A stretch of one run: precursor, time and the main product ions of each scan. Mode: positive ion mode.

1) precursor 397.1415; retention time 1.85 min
87.0995 5
153.1068 4
175.0342 3
189.0413 5
189.0873 5
193.9470 4
199.0327 4
201.0500 6
207.0559 3
219.0563 8
233.0682 5
243.0588 5
263.0799 12
281.0906 3
307.1018 10
307.1376 4
308.1130 5
309.0940 4
312.8736 4
314.3250 4
321.8658 2
326.8788 3
349.1190 3
350.0555 2
350.2174 2
351.1326 100
352.1327 26
353.1412 4
354.4126 2
354.7935 3
362.9661 2
370.8667 4
372.9582 3
383.8727 4

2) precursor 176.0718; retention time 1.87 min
120.9823 1
132.0397 3
149.0647 2
154.0565 7
158.0033 5
176.0705 100

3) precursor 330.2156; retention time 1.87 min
101.0641 5
107.0703 7
143.0128 2
145.0878 3
165.1044 3
189.1183 5
207.1305 3
252.8661 3
261.9886 3
276.9179 4
283.9418 4
290.9984 4
313.1850 100
314.1903 12
315.1837 2

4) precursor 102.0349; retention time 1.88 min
79.0195 96
83.9756 90
84.9606 73
87.0441 56
88.0245 92
97.0323 100

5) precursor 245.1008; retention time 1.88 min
117.9611 17
191.9225 17
194.9099 12
198.1144 13
217.0397 16
222.0285 16
239.0062 7
245.1011 100

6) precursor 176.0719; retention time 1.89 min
101.0232 4
118.9949 4
123.0389 5
125.0043 2
132.0399 3
132.1747 1
138.9622 2
145.0537 5
154.0579 28
154.1963 1
154.8922 1
155.0548 10
156.9632 4
158.0060 9
158.9889 1
176.0697 100

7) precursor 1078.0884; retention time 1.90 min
132.9893 5
157.0452 8
157.0836 100
158.0873 19
789.6243 4
816.5531 3
859.7731 7
922.0148 10
924.0948 9
1062.9779 6

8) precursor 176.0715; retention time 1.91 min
100.9947 2
106.9909 2
116.9850 1
119.0345 1
132.0424 5
141.0484 2
146.0205 1
153.0457 2
154.0577 13
154.8712 1
156.9608 1
158.0054 2
158.9731 1
160.0232 2
163.0244 1
167.0614 1
176.0709 100

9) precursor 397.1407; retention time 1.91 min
175.0286 4
189.0453 5
208.0450 3
219.0541 4
237.0677 3
262.0883 3
263.0837 13
264.0820 3
276.9343 4
281.0862 3
289.0928 2
294.9765 3
307.1083 14
331.2130 2
351.1321 100
352.1367 20
353.1402 2
375.1545 3
375.2263 2
377.8973 2

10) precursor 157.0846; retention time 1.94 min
95.0842 24
125.0048 23
138.9920 9
157.0826 100

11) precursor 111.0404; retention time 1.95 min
88.0236 100
97.0276 39
99.0127 62
100.0910 13
108.0224 61
109.0369 38

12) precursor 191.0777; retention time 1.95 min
84.9575 11
87.0445 13
100.9917 19
115.0118 16
134.9733 12
137.1281 13
145.0327 10
149.8617 5
159.8824 11
159.9623 3
160.0591 27
162.0111 30
169.0577 12
174.9732 12
177.1131 11
191.0795 100

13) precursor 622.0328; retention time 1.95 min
189.1459 11
225.9296 10
232.9147 8
245.9369 13
289.9498 18
290.9236 10
292.9267 10
311.9464 5
331.9537 9
347.1682 13
348.8343 10
354.9621 12
393.9639 2
394.9697 13
415.9730 8
448.8603 4
455.9856 9
464.8715 7
471.7543 13
487.8311 6
495.4905 21
495.9944 10
539.8135 6
542.8246 7
544.8552 10
546.1534 14
558.0195 5
561.3297 10
582.7943 5
602.8096 8
622.0266 100

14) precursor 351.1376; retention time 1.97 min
101.0550 34
151.0240 36
181.0434 31
196.0053 17
219.0547 31
272.0340 51
276.1595 32
281.1082 10
290.9972 42
294.7871 9
295.2029 45
307.1068 100
309.2006 19
310.2103 41
326.9157 35
329.0339 35
331.1502 38
332.1872 27
333.0085 36
333.1418 59
333.1991 32
348.9803 50
349.1973 79
349.2492 38

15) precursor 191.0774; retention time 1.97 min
99.0424 12
116.9845 16
125.9835 26
135.0102 14
138.0540 16
143.9974 34
144.0996 26
160.0572 15
167.9641 12
173.0043 12
191.0761 100

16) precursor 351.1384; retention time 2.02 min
193.0402 9
196.1434 3
198.9588 5
207.0544 9
233.0800 11
237.0665 9
305.1586 2
307.0634 8
307.1031 15
310.9283 9
327.1719 5
329.9035 12
334.1893 6
334.9498 4
349.1525 6
349.1981 17
349.2392 9
351.1395 100

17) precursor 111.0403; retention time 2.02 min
79.0182 59
88.0231 100
95.0852 47
95.8620 17
99.0143 16

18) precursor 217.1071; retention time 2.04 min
106.0479 11
150.0965 6
160.9863 5
180.9653 2
193.0252 10
200.1298 13
217.1050 100

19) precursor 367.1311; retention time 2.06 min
189.0491 5
207.0543 3
233.0697 16
251.0825 8
277.1005 16
295.1035 3
303.1133 2
321.1216 100
322.1263 11
323.1249 4
365.1719 2
367.1292 3

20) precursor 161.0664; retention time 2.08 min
95.0243 1
100.9938 1
104.0322 1
113.0362 1
113.9633 1
117.0370 4
118.9987 3
126.0451 5
132.0765 1
137.0117 1
139.0522 27
140.0499 2
142.1217 1
144.0038 1
145.0188 2
147.0126 1
148.0569 7
150.9519 1
159.0766 1
161.0652 100

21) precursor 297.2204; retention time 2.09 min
85.0637 5
89.0621 8
95.0857 15
112.1173 7
113.9731 5
133.0846 29
133.1257 5
152.1079 4
158.1129 5
158.1356 6
175.1478 6
176.0666 7
177.1107 7
181.0905 4
204.0343 5
233.0661 5
234.1857 12
235.1884 6
262.1802 5
275.0977 6
275.2350 3
279.2103 4
280.1497 4
280.1920 54
281.0270 5
281.1945 18
283.1768 100
283.3512 3
297.2191 72

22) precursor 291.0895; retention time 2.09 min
123.0437 46
127.0531 36
138.1062 22
139.0415 100
140.0440 24
147.0400 26
165.0553 42
194.9113 35
244.1318 26
289.1235 26
289.2146 23

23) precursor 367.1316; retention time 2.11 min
189.0430 6
207.0536 4
233.0692 11
251.0831 12
277.0978 13
321.1225 100
322.1265 11
367.1312 3

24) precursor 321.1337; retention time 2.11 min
91.0539 1
115.0795 2
120.0563 1
121.0661 3
136.0771 7
146.0616 1
158.1184 3
178.0690 2
182.0647 1
207.0547 1
251.0775 2
252.1312 1
267.1215 1
269.1180 1
275.1689 1
277.1006 1
281.6913 2
286.1216 1
286.1468 1
288.0717 1
291.0724 1
292.0483 2
292.9013 2
293.0984 1
303.0393 2
303.1743 1
304.1589 2
305.1508 1
315.0632 1
321.1310 100

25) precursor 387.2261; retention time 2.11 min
101.0619 6
115.0874 7
133.0812 9
133.1025 8
145.0875 30
151.0467 7
163.1003 8
175.0956 21
175.1150 10
181.1129 9
189.1139 5
207.1232 13
212.1369 10
219.1204 10
228.1822 8
233.0683 5
247.0586 7
255.0038 8
259.0862 7
263.0788 6
289.0910 9
294.0617 12
295.0706 8
307.1143 17
316.8511 6
347.9308 6
351.1342 31
353.6954 9
364.1092 7
368.8810 7
369.2057 7
369.8926 12
370.2050 6
370.8854 10
371.2592 7
387.2241 100

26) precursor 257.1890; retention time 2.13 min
95.0830 4
123.0784 3
158.1195 11
159.1142 3
159.1259 3
212.1277 4
221.0919 2
229.1361 4
236.0158 2
238.9499 3
238.9959 3
239.1485 10
239.2390 3
257.1871 100

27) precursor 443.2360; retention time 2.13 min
161.0655 100
163.0626 7
229.1549 4
253.0988 4
274.0909 3
275.0878 4
277.0898 5
288.1386 7
302.1510 22
307.1138 3
309.0375 7
322.0284 3
342.1620 5
342.9336 4
344.8430 4
350.8719 4
351.1435 12
386.4541 6
395.1578 4
396.1641 7
425.0949 7
436.4956 7

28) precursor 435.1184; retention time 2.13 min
152.0460 13
156.1738 8
177.0072 11
186.0954 11
189.0426 8
207.0401 6
208.0602 5
225.0664 9
233.0678 7
251.0728 5
257.1796 4
275.1175 7
277.0981 5
277.1764 6
278.0895 4
279.0961 3
281.0767 6
283.1723 7
306.1465 7
318.9106 4
321.1219 100
322.1285 25
324.1742 6
343.1007 17
363.2058 7
365.1539 8
376.4008 5
391.4774 2
396.1678 10
399.1404 7
426.1238 9
428.8410 8
435.1165 42

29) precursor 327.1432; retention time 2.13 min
133.0888 7
175.0482 3
175.8070 9
193.0661 24
195.0591 9
196.0728 7
198.0858 12
219.0515 6
252.9954 5
258.1104 5
277.2838 5
280.1669 5
282.1953 5
283.1743 25
285.2845 3
296.0826 7
299.0542 8
300.9585 6
304.2928 7
307.1353 100
308.1317 12
325.2415 5

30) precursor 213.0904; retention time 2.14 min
133.0864 16
143.9958 12
147.0601 23
154.0525 14
160.0562 77
162.0563 20
167.0647 16
170.1142 6
182.0670 17
195.0626 10
213.0927 100

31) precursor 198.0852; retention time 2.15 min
131.0083 2
132.0386 3
139.0549 3
145.0195 3
154.0608 7
174.9863 2
176.0711 18
178.0667 1
179.0235 2
182.8902 1
189.0393 2
198.0841 100

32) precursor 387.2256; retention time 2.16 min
89.0579 27
99.0523 14
101.0579 8
119.0883 17
133.0922 19
145.0828 9
163.0962 16
173.0210 7
181.1124 10
187.1013 11
189.1069 12
207.0538 11
207.1171 14
237.1022 11
240.8481 16
256.1557 10
281.1659 9
287.8740 14
301.8632 15
305.2457 8
307.8356 15
308.9117 8
314.8645 14
325.0109 11
325.1864 9
331.3367 15
333.8816 11
350.8831 14
358.8663 16
368.2415 8
369.2048 7
370.8700 21
371.8780 9
372.1725 9
379.7265 3
387.2260 100

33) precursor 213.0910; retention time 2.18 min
123.0356 2
136.0739 10
138.0339 8
144.1916 10
149.0719 2
151.0277 10
160.0586 44
182.0674 31
183.0743 13
195.1283 6
213.0900 100

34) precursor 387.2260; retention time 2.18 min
78.0042 2
101.0582 10
145.0880 13
146.0890 11
173.0106 11
179.1212 8
189.1242 9
215.0172 16
225.1363 13
229.1205 8
230.9868 3
253.1589 12
265.0583 8
272.8837 2
272.9240 9
284.1516 8
287.1629 2
292.9069 7
316.8495 8
323.1380 9
326.0472 6
334.8654 13
335.8597 8
340.1340 9
341.2463 10
343.1945 7
343.9135 15
352.8674 12
368.8746 14
370.8644 9
370.8810 8
372.3304 3
377.2484 10
383.2139 8
387.2255 100

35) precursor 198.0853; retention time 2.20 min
100.9892 1
119.0030 1
124.0421 1
132.0448 3
139.0499 1
145.0226 1
145.0874 1
149.0648 1
151.1047 1
154.0562 12
155.0607 1
163.0280 2
165.0246 1
171.0345 1
174.9733 1
176.0716 17
177.0744 1
178.0770 1
180.0082 1
181.0426 2
189.0438 1
192.9810 1
193.0419 2
198.0835 100

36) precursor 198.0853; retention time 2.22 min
112.1092 1
132.0450 1
139.0519 4
141.0498 2
145.0528 3
145.0769 1
152.9520 1
153.1128 2
153.8213 1
154.0588 5
163.0273 2
167.0650 5
169.9526 1
175.0300 1
176.0710 14
177.0720 1
179.0279 1
181.0344 2
182.0520 1
194.0379 1
198.0840 100

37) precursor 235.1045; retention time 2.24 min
125.0097 2
145.0185 2
154.0570 4
157.0204 3
159.0334 3
161.0800 3
167.0656 5
173.0778 3
176.0668 3
181.0414 2
182.0670 15
184.9683 3
191.0767 15
203.0561 2
204.0796 3
204.1694 1
213.0902 9
219.0580 7
225.0633 2
235.1023 100

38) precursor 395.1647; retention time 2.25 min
121.0944 7
165.0293 5
189.0428 13
200.0795 8
201.1086 5
203.0245 1
214.1497 5
223.1052 5
225.1217 8
245.0676 3
250.1660 5
263.0793 6
272.8807 8
285.0901 5
307.1087 4
313.2244 6
317.1758 3
321.2299 6
327.1117 7
332.1913 5
341.1234 2
350.8733 6
351.1242 10
353.8513 2
377.2099 7
386.9251 5
395.1616 100

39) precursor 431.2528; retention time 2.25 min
89.0587 7
101.0572 6
103.0730 3
116.0357 4
137.0790 3
143.0709 4
145.0888 16
163.0965 7
175.0944 3
189.1139 5
195.1196 4
203.0885 4
207.1238 3
219.1195 3
221.0966 3
225.1146 3
251.1473 8
254.1413 4
255.1348 3
264.1503 3
264.8748 3
265.1515 3
266.1375 3
351.8580 4
369.2096 4
377.0427 3
377.8234 5
384.0090 6
386.8952 4
387.2258 3
387.8242 3
395.1525 8
396.1818 3
396.8562 3
422.9183 4
431.2475 100

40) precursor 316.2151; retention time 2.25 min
102.0913 25
118.0891 13
163.0358 4
209.0820 49
220.9879 19
224.0759 15
235.0887 13
238.0735 17
248.9360 11
257.0557 12
257.0769 14
262.8930 12
264.0931 8
268.8674 9
271.0982 19
274.9977 13
280.0498 17
281.1909 14
299.1099 9
316.2132 100

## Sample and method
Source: Homo sapiens
Mass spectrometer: maXis
Study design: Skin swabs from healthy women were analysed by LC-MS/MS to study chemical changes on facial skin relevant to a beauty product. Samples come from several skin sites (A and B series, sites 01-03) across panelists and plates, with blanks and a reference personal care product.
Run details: material: facial skin swab; extract: ethanol-water 1:1; method: C18 reverse phase, ESI positive, maXis; clinical group: healthy
Data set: Shiseido skin samples
